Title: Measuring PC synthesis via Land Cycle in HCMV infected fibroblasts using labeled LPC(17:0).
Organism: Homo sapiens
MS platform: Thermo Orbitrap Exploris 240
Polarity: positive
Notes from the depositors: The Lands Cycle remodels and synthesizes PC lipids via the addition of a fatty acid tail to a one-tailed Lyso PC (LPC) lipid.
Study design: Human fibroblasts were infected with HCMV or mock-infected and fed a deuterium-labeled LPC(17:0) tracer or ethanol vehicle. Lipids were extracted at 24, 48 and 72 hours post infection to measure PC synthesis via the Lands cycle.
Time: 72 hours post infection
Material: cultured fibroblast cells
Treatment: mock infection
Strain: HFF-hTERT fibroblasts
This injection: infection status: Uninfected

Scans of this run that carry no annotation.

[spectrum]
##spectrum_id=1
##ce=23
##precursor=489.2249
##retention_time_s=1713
| m/z (Th) | rel_int |
| :-: | :-: |
| 489.2253 | 999 |
| 228.9622 | 75 |
| 335.3857 | 59 |
| 165.1956 | 55 |
| 449.4022 | 55 |
| 94.8741 | 49 |

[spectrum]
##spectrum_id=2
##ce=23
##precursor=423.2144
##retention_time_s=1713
| m/z (Th) | rel_int |
| :-: | :-: |
| 423.2137 | 999 |
| 228.9652 | 175 |
| 338.1326 | 127 |
| 390.2676 | 118 |
| 392.3615 | 117 |
| 210.7890 | 117 |
| 183.1402 | 114 |
| 398.2602 | 111 |
| 125.8410 | 108 |
| 172.8582 | 107 |

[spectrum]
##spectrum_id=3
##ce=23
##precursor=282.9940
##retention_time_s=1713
| m/z (Th) | rel_int |
| :-: | :-: |
| 228.9601 | 999 |
| 228.9725 | 863 |
| 95.0447 | 783 |
| 226.2351 | 777 |
| 82.9905 | 712 |
| 59.8873 | 688 |
| 66.0134 | 673 |
| 219.8190 | 668 |
| 160.1575 | 661 |
| 63.9417 | 658 |
| 55.9726 | 635 |

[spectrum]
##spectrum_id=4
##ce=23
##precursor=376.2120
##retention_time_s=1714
| m/z (Th) | rel_int |
| :-: | :-: |
| 85.0362 | 999 |
| 166.8522 | 941 |
| 122.1278 | 902 |
| 113.0914 | 892 |
| 58.0067 | 832 |

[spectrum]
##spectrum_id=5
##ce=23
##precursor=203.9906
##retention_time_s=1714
| m/z (Th) | rel_int |
| :-: | :-: |
| 203.9908 | 999 |
| 187.9014 | 174 |
| 47.0240 | 160 |

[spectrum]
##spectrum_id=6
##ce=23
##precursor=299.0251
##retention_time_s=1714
| m/z (Th) | rel_int |
| :-: | :-: |
| 228.9636 | 999 |
| 68.0474 | 901 |
| 56.9630 | 893 |
| 89.9586 | 733 |
| 92.0211 | 729 |
| 166.0228 | 699 |

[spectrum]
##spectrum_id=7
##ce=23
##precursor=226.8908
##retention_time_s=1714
| m/z (Th) | rel_int |
| :-: | :-: |
| 226.8906 | 999 |
| 93.0219 | 822 |
| 199.9764 | 775 |

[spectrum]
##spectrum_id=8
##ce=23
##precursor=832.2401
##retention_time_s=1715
| m/z (Th) | rel_int |
| :-: | :-: |
| 355.0695 | 999 |
| 202.0889 | 176 |
| 239.0959 | 170 |
| 281.0506 | 151 |
| 299.0623 | 148 |
| 429.0886 | 140 |
| 221.0847 | 112 |
| 427.3266 | 104 |
| 445.0990 | 102 |
| 228.9660 | 99 |
| 401.8723 | 96 |
| 675.2707 | 91 |
| 430.2217 | 91 |
| 203.8810 | 88 |

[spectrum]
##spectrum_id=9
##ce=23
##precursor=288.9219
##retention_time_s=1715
| m/z (Th) | rel_int |
| :-: | :-: |
| 202.0658 | 999 |
| 228.9631 | 835 |
| 220.9349 | 748 |
| 90.9769 | 686 |
| 98.8775 | 539 |
| 212.7836 | 483 |
| 250.0557 | 483 |
| 208.0625 | 482 |
| 68.0094 | 443 |

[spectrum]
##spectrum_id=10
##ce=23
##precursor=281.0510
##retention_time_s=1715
| m/z (Th) | rel_int |
| :-: | :-: |
| 281.0515 | 999 |
| 64.0861 | 469 |
| 88.9780 | 464 |
| 129.9475 | 449 |
| 212.2497 | 423 |
| 107.0609 | 401 |
| 116.8649 | 365 |
| 185.0236 | 354 |

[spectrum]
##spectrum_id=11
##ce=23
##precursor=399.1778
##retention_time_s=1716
| m/z (Th) | rel_int |
| :-: | :-: |
| 399.1776 | 999 |
| 228.9698 | 34 |
| 256.3175 | 25 |
| 268.8102 | 24 |
| 209.7977 | 24 |
| 239.1143 | 24 |
| 68.0692 | 22 |
| 109.0064 | 22 |
| 181.1058 | 22 |
| 97.8551 | 21 |
| 287.8475 | 21 |

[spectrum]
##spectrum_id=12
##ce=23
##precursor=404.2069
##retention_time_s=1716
| m/z (Th) | rel_int |
| :-: | :-: |
| 241.1266 | 999 |
| 102.9924 | 983 |
| 58.0635 | 972 |
| 151.1768 | 908 |
| 366.1030 | 907 |
| 182.0250 | 841 |
| 79.9817 | 816 |

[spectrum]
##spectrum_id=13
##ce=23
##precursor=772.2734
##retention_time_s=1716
| m/z (Th) | rel_int |
| :-: | :-: |
| 202.0889 | 999 |
| 202.0658 | 911 |
| 80.9481 | 823 |
| 369.1182 | 631 |
| 239.0943 | 553 |
| 710.3720 | 549 |
| 175.8093 | 525 |
| 107.9671 | 522 |
| 108.1261 | 507 |
| 122.8536 | 493 |
| 439.3697 | 489 |

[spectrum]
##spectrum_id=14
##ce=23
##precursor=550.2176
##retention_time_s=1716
| m/z (Th) | rel_int |
| :-: | :-: |
| 250.8791 | 999 |
| 107.8447 | 858 |
| 407.0597 | 819 |
| 358.9036 | 796 |
| 314.1272 | 781 |

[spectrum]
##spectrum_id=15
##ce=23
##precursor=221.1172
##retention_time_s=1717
| m/z (Th) | rel_int |
| :-: | :-: |
| 221.1170 | 999 |
| 90.9767 | 262 |
| 102.0103 | 59 |

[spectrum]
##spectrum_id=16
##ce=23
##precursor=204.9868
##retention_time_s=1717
| m/z (Th) | rel_int |
| :-: | :-: |
| 204.9870 | 999 |
| 97.0599 | 110 |
| 50.9821 | 104 |
| 167.9010 | 96 |

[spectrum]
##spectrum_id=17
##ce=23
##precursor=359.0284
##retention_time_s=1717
| m/z (Th) | rel_int |
| :-: | :-: |
| 202.0658 | 999 |
| 323.1234 | 563 |
| 290.9117 | 538 |
| 293.0235 | 527 |
| 149.9302 | 515 |
| 156.1868 | 500 |
| 101.8947 | 487 |
| 59.0460 | 480 |

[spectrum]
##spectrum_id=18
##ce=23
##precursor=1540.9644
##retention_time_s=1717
| m/z (Th) | rel_int |
| :-: | :-: |
| 231.7958 | 999 |
| 150.8476 | 928 |
| 195.1375 | 811 |
| 433.2515 | 793 |
| 736.0695 | 753 |

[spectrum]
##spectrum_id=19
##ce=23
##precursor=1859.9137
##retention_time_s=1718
| m/z (Th) | rel_int |
| :-: | :-: |
| 1500.1200 | 999 |
| 1057.9186 | 952 |
| 275.8470 | 947 |
| 236.6655 | 904 |
| 228.9716 | 854 |
| 816.2287 | 832 |
| 487.8392 | 778 |
| 318.2668 | 763 |
| 279.0759 | 754 |

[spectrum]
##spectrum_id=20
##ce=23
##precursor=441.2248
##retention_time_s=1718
| m/z (Th) | rel_int |
| :-: | :-: |
| 441.2244 | 999 |
| 126.7221 | 43 |
| 98.1568 | 37 |
| 78.6792 | 36 |
| 106.7899 | 35 |
| 147.5173 | 35 |
| 164.4860 | 35 |
| 139.7511 | 35 |
| 59.2532 | 34 |
| 244.7876 | 32 |

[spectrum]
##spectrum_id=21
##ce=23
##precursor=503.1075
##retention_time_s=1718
| m/z (Th) | rel_int |
| :-: | :-: |
| 228.9673 | 999 |
| 415.0378 | 904 |
| 299.0617 | 851 |
| 281.0510 | 431 |
| 149.0452 | 347 |
| 101.1355 | 298 |
| 131.9209 | 265 |
| 225.7607 | 264 |

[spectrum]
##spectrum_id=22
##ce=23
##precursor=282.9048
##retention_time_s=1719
| m/z (Th) | rel_int |
| :-: | :-: |
| 228.9652 | 999 |
| 267.8741 | 501 |
| 170.0022 | 500 |
| 110.0679 | 498 |
| 230.7437 | 485 |
| 211.2563 | 481 |
| 198.0512 | 443 |

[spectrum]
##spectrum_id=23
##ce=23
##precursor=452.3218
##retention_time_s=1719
| m/z (Th) | rel_int |
| :-: | :-: |
| 178.9279 | 999 |
| 341.1680 | 986 |
| 380.0746 | 969 |
| 124.8363 | 914 |

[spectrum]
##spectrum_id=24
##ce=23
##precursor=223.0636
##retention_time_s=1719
| m/z (Th) | rel_int |
| :-: | :-: |
| 223.0632 | 999 |
| 207.0328 | 261 |
| 116.8605 | 250 |
| 177.8960 | 245 |
| 162.8711 | 245 |
| 83.0852 | 234 |
| 129.9520 | 224 |

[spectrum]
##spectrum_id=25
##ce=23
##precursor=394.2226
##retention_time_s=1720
| m/z (Th) | rel_int |
| :-: | :-: |
| 228.9726 | 999 |
| 228.9589 | 732 |
| 133.8963 | 466 |
| 66.9404 | 466 |
| 70.0323 | 449 |
| 59.0021 | 428 |
| 193.8699 | 423 |

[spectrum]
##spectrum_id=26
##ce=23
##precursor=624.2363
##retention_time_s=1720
| m/z (Th) | rel_int |
| :-: | :-: |
| 228.9703 | 999 |
| 406.1487 | 787 |
| 602.9391 | 766 |
| 586.8409 | 757 |
| 551.0349 | 743 |
| 108.0609 | 689 |
| 422.9233 | 688 |
| 93.8658 | 660 |
| 119.8659 | 635 |
| 68.0247 | 631 |
| 99.0770 | 598 |
| 168.8652 | 585 |

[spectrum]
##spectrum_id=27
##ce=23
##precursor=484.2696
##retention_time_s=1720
| m/z (Th) | rel_int |
| :-: | :-: |
| 202.0657 | 999 |
| 206.2430 | 667 |
| 328.3764 | 597 |
| 117.0858 | 583 |
| 228.9615 | 575 |
| 184.8512 | 558 |
| 174.9079 | 551 |
| 307.0632 | 549 |
| 159.9640 | 521 |

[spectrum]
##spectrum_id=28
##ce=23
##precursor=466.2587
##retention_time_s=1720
| m/z (Th) | rel_int |
| :-: | :-: |
| 345.3534 | 999 |
| 89.9900 | 980 |
| 201.0680 | 953 |
| 219.9947 | 834 |
| 190.1436 | 694 |

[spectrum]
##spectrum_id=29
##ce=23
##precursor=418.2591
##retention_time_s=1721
| m/z (Th) | rel_int |
| :-: | :-: |
| 228.9635 | 999 |
| 139.9700 | 846 |
| 171.8157 | 834 |
| 79.0980 | 829 |
| 307.9765 | 827 |
| 130.1267 | 810 |

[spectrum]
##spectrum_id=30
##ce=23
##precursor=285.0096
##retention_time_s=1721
| m/z (Th) | rel_int |
| :-: | :-: |
| 264.7491 | 999 |
| 147.1922 | 878 |

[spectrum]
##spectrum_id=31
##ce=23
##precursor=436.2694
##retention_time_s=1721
| m/z (Th) | rel_int |
| :-: | :-: |
| 140.8661 | 999 |
| 228.9672 | 876 |
| 269.7213 | 839 |
| 415.7203 | 793 |
| 206.2360 | 767 |
| 342.2463 | 761 |
| 137.8898 | 747 |

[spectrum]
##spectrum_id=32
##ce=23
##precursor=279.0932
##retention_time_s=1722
| m/z (Th) | rel_int |
| :-: | :-: |
| 279.0931 | 999 |
| 227.9339 | 57 |
| 120.9789 | 55 |
| 51.9794 | 48 |
| 275.7394 | 47 |

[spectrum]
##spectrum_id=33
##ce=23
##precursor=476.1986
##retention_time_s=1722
| m/z (Th) | rel_int |
| :-: | :-: |
| 340.8546 | 999 |
| 187.8569 | 898 |
| 103.1051 | 859 |
| 248.1228 | 847 |
| 191.2429 | 780 |
| 154.8528 | 766 |
| 58.0477 | 742 |
| 184.0154 | 695 |

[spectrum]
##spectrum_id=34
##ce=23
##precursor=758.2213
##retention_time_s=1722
| m/z (Th) | rel_int |
| :-: | :-: |
| 299.0617 | 999 |
| 429.0894 | 712 |
| 503.1075 | 503 |
| 415.0361 | 502 |
| 355.0705 | 410 |
| 359.0283 | 376 |
| 281.0511 | 330 |
| 239.0953 | 220 |
| 221.0851 | 177 |
| 149.0452 | 156 |
| 225.0430 | 143 |
| 341.0180 | 118 |
| 167.0557 | 108 |
| 202.0889 | 106 |

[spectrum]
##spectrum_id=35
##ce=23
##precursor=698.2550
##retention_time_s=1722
| m/z (Th) | rel_int |
| :-: | :-: |
| 202.0890 | 999 |
| 228.9668 | 898 |
| 369.1224 | 687 |
| 538.1163 | 634 |
| 295.1022 | 594 |
| 520.0952 | 550 |
| 281.8446 | 539 |
| 358.9163 | 536 |
| 381.4573 | 535 |

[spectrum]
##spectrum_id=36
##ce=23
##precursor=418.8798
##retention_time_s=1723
| m/z (Th) | rel_int |
| :-: | :-: |
| 350.8914 | 999 |
| 95.0829 | 978 |
| 329.2818 | 939 |
| 293.2239 | 917 |
| 53.0005 | 903 |
| 58.9600 | 822 |

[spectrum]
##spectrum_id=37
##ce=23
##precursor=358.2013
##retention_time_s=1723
| m/z (Th) | rel_int |
| :-: | :-: |
| 302.7871 | 999 |
| 51.9146 | 958 |
| 341.8450 | 904 |
| 333.2084 | 888 |
| 57.0839 | 856 |
| 229.8747 | 848 |
| 87.9131 | 780 |

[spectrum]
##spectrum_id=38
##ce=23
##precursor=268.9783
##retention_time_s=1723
| m/z (Th) | rel_int |
| :-: | :-: |
| 228.9706 | 999 |
| 179.9821 | 928 |
| 138.5314 | 887 |
| 139.9422 | 829 |
| 50.2285 | 760 |
| 85.4026 | 698 |

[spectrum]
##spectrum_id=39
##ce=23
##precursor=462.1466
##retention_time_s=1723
| m/z (Th) | rel_int |
| :-: | :-: |
| 444.2796 | 999 |
| 383.7021 | 945 |
| 305.1470 | 795 |
| 160.0055 | 781 |
| 353.0995 | 781 |

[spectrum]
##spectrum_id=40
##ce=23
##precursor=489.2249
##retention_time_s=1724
| m/z (Th) | rel_int |
| :-: | :-: |
| 489.2248 | 999 |
| 202.0657 | 114 |
| 418.9961 | 62 |
| 65.8896 | 60 |
| 453.1193 | 58 |
| 103.1372 | 56 |

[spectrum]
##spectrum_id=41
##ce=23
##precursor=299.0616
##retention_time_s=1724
| m/z (Th) | rel_int |
| :-: | :-: |
| 225.1275 | 999 |
| 228.9666 | 950 |
| 204.8188 | 869 |
| 299.0610 | 755 |
| 234.0550 | 743 |
| 51.0305 | 707 |
| 119.9100 | 670 |

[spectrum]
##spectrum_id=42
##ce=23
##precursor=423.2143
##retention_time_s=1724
| m/z (Th) | rel_int |
| :-: | :-: |
| 423.2137 | 999 |
| 50.0580 | 113 |
| 324.1036 | 113 |
| 343.2753 | 91 |

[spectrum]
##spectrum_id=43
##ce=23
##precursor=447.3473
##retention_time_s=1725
| m/z (Th) | rel_int |
| :-: | :-: |
| 228.9724 | 999 |
| 445.3519 | 797 |
| 219.8771 | 752 |
| 59.0461 | 740 |
| 184.0215 | 740 |
| 120.8813 | 734 |
| 150.0827 | 722 |
| 93.8652 | 708 |
| 180.8004 | 707 |
| 73.0639 | 699 |

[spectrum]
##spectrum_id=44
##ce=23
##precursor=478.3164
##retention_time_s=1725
| m/z (Th) | rel_int |
| :-: | :-: |
| 121.8656 | 999 |
| 167.8542 | 978 |
| 237.0070 | 965 |
| 228.9686 | 945 |
| 53.0469 | 932 |
| 290.1834 | 915 |
| 381.6766 | 912 |
| 441.4427 | 887 |
| 209.7693 | 854 |
| 57.9278 | 834 |
| 195.0487 | 808 |

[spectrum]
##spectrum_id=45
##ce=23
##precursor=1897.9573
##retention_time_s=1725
| m/z (Th) | rel_int |
| :-: | :-: |
| 202.0779 | 999 |
| 1557.5635 | 296 |
| 1083.4010 | 286 |
| 1165.7887 | 283 |
| 1256.7275 | 273 |
| 1603.3187 | 253 |
| 415.3438 | 231 |
| 244.9299 | 229 |
| 178.5132 | 221 |

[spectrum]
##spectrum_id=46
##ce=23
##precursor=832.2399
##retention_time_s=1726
| m/z (Th) | rel_int |
| :-: | :-: |
| 355.0698 | 999 |
| 299.0625 | 263 |
| 202.0779 | 239 |
| 281.0514 | 187 |
| 429.0894 | 131 |
| 415.0363 | 127 |
| 239.0950 | 87 |
| 593.7657 | 75 |
| 531.8916 | 72 |
| 225.0421 | 69 |

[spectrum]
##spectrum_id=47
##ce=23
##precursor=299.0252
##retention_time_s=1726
| m/z (Th) | rel_int |
| :-: | :-: |
| 202.0779 | 999 |
| 225.1278 | 206 |
| 184.0207 | 184 |
| 141.9397 | 165 |
| 65.9895 | 161 |
| 67.0328 | 160 |
| 164.8068 | 151 |
| 74.9324 | 146 |
| 123.0216 | 145 |

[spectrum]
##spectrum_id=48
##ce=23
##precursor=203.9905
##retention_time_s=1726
| m/z (Th) | rel_int |
| :-: | :-: |
| 203.9904 | 999 |
| 202.0780 | 906 |
| 127.1110 | 133 |

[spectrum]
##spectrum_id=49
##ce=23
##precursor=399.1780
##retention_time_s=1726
| m/z (Th) | rel_int |
| :-: | :-: |
| 399.1776 | 999 |
| 202.0779 | 105 |
| 203.0819 | 26 |
| 64.1748 | 25 |
| 393.5275 | 22 |
| 119.8061 | 21 |
| 212.4027 | 21 |
| 73.3395 | 21 |
| 92.3220 | 20 |
| 127.3953 | 20 |

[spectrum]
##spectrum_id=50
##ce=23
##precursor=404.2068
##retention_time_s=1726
| m/z (Th) | rel_int |
| :-: | :-: |
| 202.0779 | 999 |
| 228.9663 | 364 |
| 155.0354 | 267 |
| 203.0817 | 266 |
| 315.1915 | 231 |
| 147.1142 | 228 |
| 94.0639 | 207 |
| 68.0685 | 204 |

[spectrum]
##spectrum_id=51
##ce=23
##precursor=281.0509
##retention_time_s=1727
| m/z (Th) | rel_int |
| :-: | :-: |
| 202.0775 | 999 |
| 281.0519 | 329 |
| 124.8916 | 228 |
| 143.0735 | 210 |
| 267.8889 | 203 |
| 228.9677 | 199 |
| 80.0716 | 197 |
| 117.9988 | 187 |
| 162.1906 | 184 |

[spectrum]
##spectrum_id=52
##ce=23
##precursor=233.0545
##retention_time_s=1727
| m/z (Th) | rel_int |
| :-: | :-: |
| 202.0781 | 999 |
| 233.0538 | 769 |
| 52.0585 | 190 |
| 80.9965 | 171 |

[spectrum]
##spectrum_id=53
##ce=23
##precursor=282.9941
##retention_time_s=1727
| m/z (Th) | rel_int |
| :-: | :-: |
| 202.0775 | 999 |
| 282.9941 | 399 |
| 228.9642 | 330 |
| 100.9387 | 191 |
| 80.1034 | 168 |

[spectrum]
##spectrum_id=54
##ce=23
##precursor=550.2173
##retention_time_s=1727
| m/z (Th) | rel_int |
| :-: | :-: |
| 202.0779 | 999 |
| 359.1721 | 243 |
| 228.9694 | 212 |
| 102.8522 | 199 |
| 290.1064 | 188 |
| 108.8474 | 185 |
| 356.0426 | 184 |
| 80.0827 | 182 |
| 108.9653 | 181 |
| 102.9419 | 172 |
| 135.0466 | 171 |

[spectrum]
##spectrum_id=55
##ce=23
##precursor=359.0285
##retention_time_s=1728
| m/z (Th) | rel_int |
| :-: | :-: |
| 97.1009 | 999 |
| 92.9366 | 877 |
| 101.0831 | 831 |
| 179.9798 | 814 |
| 325.3502 | 783 |

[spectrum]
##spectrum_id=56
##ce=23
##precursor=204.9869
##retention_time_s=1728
| m/z (Th) | rel_int |
| :-: | :-: |
| 204.9869 | 999 |
| 88.9782 | 178 |
| 67.0753 | 107 |
| 158.1150 | 107 |
| 104.0123 | 91 |

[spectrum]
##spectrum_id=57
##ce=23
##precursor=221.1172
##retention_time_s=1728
| m/z (Th) | rel_int |
| :-: | :-: |
| 221.1172 | 999 |
| 90.9768 | 201 |
| 63.9718 | 58 |
| 133.0510 | 47 |

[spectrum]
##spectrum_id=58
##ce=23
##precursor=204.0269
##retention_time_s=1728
| m/z (Th) | rel_int |
| :-: | :-: |
| 204.0269 | 999 |
| 186.0580 | 113 |
| 98.8572 | 93 |
| 48.0310 | 88 |

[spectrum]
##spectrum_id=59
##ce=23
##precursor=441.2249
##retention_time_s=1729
| m/z (Th) | rel_int |
| :-: | :-: |
| 441.2244 | 999 |
| 228.9655 | 75 |
| 264.8857 | 32 |
| 210.7929 | 32 |
| 345.9140 | 32 |
| 116.8823 | 32 |
| 64.9558 | 31 |
| 126.1304 | 31 |

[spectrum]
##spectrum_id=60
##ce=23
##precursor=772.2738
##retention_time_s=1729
| m/z (Th) | rel_int |
| :-: | :-: |
| 228.9589 | 999 |
| 228.9750 | 573 |
| 202.0657 | 381 |
| 689.9611 | 237 |
| 624.6422 | 233 |
| 553.0367 | 223 |
| 687.4724 | 193 |
| 288.8354 | 167 |

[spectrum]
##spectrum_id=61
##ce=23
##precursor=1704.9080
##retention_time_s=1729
| m/z (Th) | rel_int |
| :-: | :-: |
| 379.7574 | 999 |
| 663.4500 | 955 |
| 193.0794 | 928 |
| 228.9615 | 909 |
| 743.6601 | 834 |
| 251.8415 | 811 |

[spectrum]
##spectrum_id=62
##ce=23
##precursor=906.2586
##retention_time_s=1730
| m/z (Th) | rel_int |
| :-: | :-: |
| 429.0898 | 999 |
| 355.0706 | 618 |
| 773.1906 | 420 |
| 772.8818 | 410 |
| 106.1268 | 406 |
| 293.2972 | 392 |
| 99.0562 | 386 |
| 179.9120 | 384 |
| 861.1185 | 382 |
| 701.7034 | 379 |
| 129.9129 | 373 |
| 409.1875 | 370 |
| 184.8380 | 349 |

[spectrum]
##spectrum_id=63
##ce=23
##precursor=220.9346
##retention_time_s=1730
| m/z (Th) | rel_int |
| :-: | :-: |
| 90.9767 | 999 |
| 202.0657 | 516 |
| 103.0022 | 250 |

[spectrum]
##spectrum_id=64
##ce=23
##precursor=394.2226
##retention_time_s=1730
| m/z (Th) | rel_int |
| :-: | :-: |
| 228.9675 | 999 |
| 107.1448 | 422 |
| 235.1472 | 420 |
| 132.0018 | 398 |
| 192.8083 | 393 |
| 363.2565 | 387 |

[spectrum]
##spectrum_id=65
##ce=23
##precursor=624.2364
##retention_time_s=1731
| m/z (Th) | rel_int |
| :-: | :-: |
| 228.9619 | 999 |
| 100.8852 | 708 |
| 490.3318 | 666 |
| 481.1920 | 618 |
| 349.7769 | 596 |
| 269.7043 | 579 |
| 452.8240 | 566 |
| 170.0145 | 542 |

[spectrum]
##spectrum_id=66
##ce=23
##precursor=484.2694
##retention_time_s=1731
| m/z (Th) | rel_int |
| :-: | :-: |
| 202.0657 | 999 |
| 484.2748 | 907 |
| 122.0631 | 563 |
| 168.8756 | 562 |
| 267.2300 | 533 |
| 352.4075 | 532 |
| 125.1012 | 520 |

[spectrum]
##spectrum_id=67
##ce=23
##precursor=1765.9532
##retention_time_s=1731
| m/z (Th) | rel_int |
| :-: | :-: |
| 202.0889 | 999 |
| 1691.6896 | 796 |
| 1380.1201 | 681 |
| 626.3817 | 676 |
| 1269.5293 | 671 |
| 1068.0942 | 669 |
| 196.7180 | 636 |
| 455.7292 | 601 |
| 405.2998 | 596 |
| 834.2703 | 596 |
| 186.8383 | 584 |
| 177.8620 | 560 |

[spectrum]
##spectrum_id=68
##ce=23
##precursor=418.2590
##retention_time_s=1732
| m/z (Th) | rel_int |
| :-: | :-: |
| 228.9626 | 999 |
| 283.7675 | 698 |
| 69.9735 | 697 |
| 255.1295 | 608 |
| 118.1591 | 573 |

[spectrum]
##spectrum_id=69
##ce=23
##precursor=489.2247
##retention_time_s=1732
| m/z (Th) | rel_int |
| :-: | :-: |
| 381.1964 | 999 |
| 239.9559 | 998 |
| 161.8234 | 986 |
| 79.9850 | 914 |
| 93.0783 | 882 |
| 341.7345 | 851 |
| 267.0269 | 798 |

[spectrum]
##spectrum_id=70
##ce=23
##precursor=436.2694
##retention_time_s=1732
| m/z (Th) | rel_int |
| :-: | :-: |
| 228.9630 | 999 |
| 151.1857 | 875 |
| 131.2147 | 849 |
| 52.7389 | 848 |
| 431.3783 | 848 |
| 149.2339 | 816 |
| 68.3207 | 787 |
| 51.7383 | 767 |
| 51.7455 | 760 |

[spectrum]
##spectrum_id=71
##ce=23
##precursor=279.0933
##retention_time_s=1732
| m/z (Th) | rel_int |
| :-: | :-: |
| 279.0931 | 999 |
| 228.9664 | 64 |
| 205.0275 | 51 |
| 78.9127 | 51 |
| 154.1161 | 51 |
| 49.9999 | 45 |
| 183.9723 | 44 |

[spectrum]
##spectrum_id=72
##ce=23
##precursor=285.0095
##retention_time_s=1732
| m/z (Th) | rel_int |
| :-: | :-: |
| 57.9545 | 999 |
| 80.9280 | 986 |

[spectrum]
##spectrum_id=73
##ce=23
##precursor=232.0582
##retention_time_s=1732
| m/z (Th) | rel_int |
| :-: | :-: |
| 232.0578 | 999 |
| 224.8806 | 218 |
| 209.1161 | 212 |

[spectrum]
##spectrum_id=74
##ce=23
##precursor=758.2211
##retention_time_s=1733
| m/z (Th) | rel_int |
| :-: | :-: |
| 299.0617 | 999 |
| 429.0882 | 566 |
| 503.1072 | 504 |
| 415.0377 | 468 |
| 355.0708 | 402 |
| 359.0286 | 381 |
| 281.0511 | 303 |
| 239.0957 | 222 |
| 341.0190 | 180 |
| 149.0452 | 143 |
| 225.0438 | 130 |
| 167.0555 | 124 |
| 295.1039 | 85 |
| 221.0848 | 67 |

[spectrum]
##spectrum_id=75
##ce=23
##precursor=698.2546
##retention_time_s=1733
| m/z (Th) | rel_int |
| :-: | :-: |
| 682.9600 | 999 |
| 680.5976 | 886 |
| 605.7680 | 830 |
| 249.3031 | 824 |
| 162.9655 | 767 |
| 322.7609 | 754 |
| 166.1052 | 739 |
| 528.3897 | 735 |

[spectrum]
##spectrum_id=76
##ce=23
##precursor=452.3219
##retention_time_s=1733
| m/z (Th) | rel_int |
| :-: | :-: |
| 74.0587 | 999 |
| 228.9641 | 962 |
| 110.5405 | 911 |
| 155.0439 | 833 |
| 58.5009 | 832 |

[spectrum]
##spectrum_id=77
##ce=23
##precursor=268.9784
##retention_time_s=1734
| m/z (Th) | rel_int |
| :-: | :-: |
| 228.9666 | 999 |
| 235.2139 | 611 |
| 61.0525 | 532 |
| 88.9781 | 524 |
| 110.1273 | 500 |
| 93.9723 | 494 |

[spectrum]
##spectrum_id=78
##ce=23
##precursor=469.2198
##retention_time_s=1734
| m/z (Th) | rel_int |
| :-: | :-: |
| 469.2208 | 999 |
| 228.9678 | 323 |
| 150.8062 | 278 |
| 155.1249 | 268 |
| 213.1688 | 254 |
| 50.0000 | 250 |
| 187.9993 | 232 |

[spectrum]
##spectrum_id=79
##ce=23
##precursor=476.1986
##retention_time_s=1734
| m/z (Th) | rel_int |
| :-: | :-: |
| 89.2770 | 999 |
| 181.4432 | 955 |
| 149.0949 | 951 |
| 306.5428 | 927 |
| 144.2421 | 899 |
| 113.3604 | 872 |
| 56.9835 | 859 |
| 63.5240 | 855 |
| 192.9268 | 831 |

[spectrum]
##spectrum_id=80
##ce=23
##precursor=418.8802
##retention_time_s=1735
| m/z (Th) | rel_int |
| :-: | :-: |
| 228.9660 | 999 |
| 351.0722 | 516 |
| 390.3563 | 500 |
| 274.0918 | 406 |
| 180.8501 | 401 |
| 66.0311 | 398 |

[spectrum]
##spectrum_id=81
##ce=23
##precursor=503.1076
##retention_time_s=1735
| m/z (Th) | rel_int |
| :-: | :-: |
| 299.0621 | 999 |
| 415.0368 | 930 |
| 281.0519 | 364 |
| 417.7007 | 259 |
| 232.8115 | 239 |

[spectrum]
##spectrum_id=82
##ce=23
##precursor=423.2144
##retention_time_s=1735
| m/z (Th) | rel_int |
| :-: | :-: |
| 423.2144 | 999 |
| 228.9621 | 159 |
| 290.1066 | 84 |
| 256.3004 | 82 |
| 107.1058 | 79 |
| 56.0627 | 72 |

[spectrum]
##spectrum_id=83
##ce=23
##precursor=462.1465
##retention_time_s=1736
| m/z (Th) | rel_int |
| :-: | :-: |
| 67.9366 | 999 |
| 55.5142 | 979 |
| 260.0478 | 978 |
| 189.5355 | 963 |
| 349.2313 | 931 |
| 74.6710 | 886 |

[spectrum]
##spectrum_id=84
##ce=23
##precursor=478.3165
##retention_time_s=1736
| m/z (Th) | rel_int |
| :-: | :-: |
| 176.7219 | 999 |
| 199.7999 | 917 |
| 377.8697 | 868 |
| 208.7285 | 823 |
| 183.9179 | 795 |
| 135.7228 | 779 |
| 155.7391 | 763 |
| 174.6467 | 745 |
| 51.7565 | 682 |
| 59.5222 | 681 |

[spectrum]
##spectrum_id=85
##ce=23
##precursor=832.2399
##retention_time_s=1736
| m/z (Th) | rel_int |
| :-: | :-: |
| 355.0699 | 999 |
| 299.0623 | 300 |
| 202.0658 | 166 |
| 281.0515 | 140 |
| 429.0897 | 135 |
| 228.9617 | 132 |
| 359.0277 | 117 |
| 415.0378 | 102 |
| 221.0848 | 100 |
| 228.9743 | 93 |
| 649.8222 | 91 |
| 149.0446 | 86 |
| 172.2067 | 83 |
| 378.0414 | 81 |

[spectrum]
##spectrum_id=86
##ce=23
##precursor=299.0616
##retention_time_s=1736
| m/z (Th) | rel_int |
| :-: | :-: |
| 228.9690 | 999 |
| 202.0657 | 283 |
| 225.1265 | 188 |
| 182.1574 | 151 |
| 59.9158 | 150 |
| 263.0154 | 147 |
| 198.9910 | 147 |
| 86.0602 | 141 |
| 165.0549 | 141 |

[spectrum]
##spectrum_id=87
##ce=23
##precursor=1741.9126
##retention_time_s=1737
| m/z (Th) | rel_int |
| :-: | :-: |
| 202.0657 | 999 |
| 201.8992 | 547 |
| 421.9397 | 539 |
| 785.8187 | 483 |
| 153.0399 | 474 |
| 388.3148 | 462 |
| 163.5472 | 450 |
| 624.6641 | 448 |
| 675.8282 | 440 |
| 164.1894 | 434 |
| 323.7560 | 386 |

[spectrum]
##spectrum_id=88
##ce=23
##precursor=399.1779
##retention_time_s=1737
| m/z (Th) | rel_int |
| :-: | :-: |
| 399.1776 | 999 |
| 228.9706 | 33 |
| 107.8497 | 24 |
| 125.9320 | 24 |
| 120.0609 | 23 |
| 59.9401 | 22 |
| 79.8969 | 22 |
| 235.9110 | 20 |

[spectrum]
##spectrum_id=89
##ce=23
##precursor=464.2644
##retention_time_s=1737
| m/z (Th) | rel_int |
| :-: | :-: |
| 51.0211 | 999 |
| 89.0417 | 962 |
| 100.0996 | 928 |
| 60.9935 | 896 |
| 64.0106 | 853 |
| 176.1163 | 838 |
| 100.0731 | 825 |
| 70.0813 | 821 |

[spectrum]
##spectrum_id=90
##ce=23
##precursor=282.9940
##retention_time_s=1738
| m/z (Th) | rel_int |
| :-: | :-: |
| 228.9635 | 999 |
| 143.8548 | 917 |
| 175.1940 | 883 |

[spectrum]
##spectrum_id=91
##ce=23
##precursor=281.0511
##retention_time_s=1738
| m/z (Th) | rel_int |
| :-: | :-: |
| 281.0517 | 999 |
| 228.9706 | 577 |
| 202.0657 | 569 |
| 88.9783 | 426 |
| 95.0067 | 366 |
| 131.0423 | 326 |
| 127.9053 | 303 |
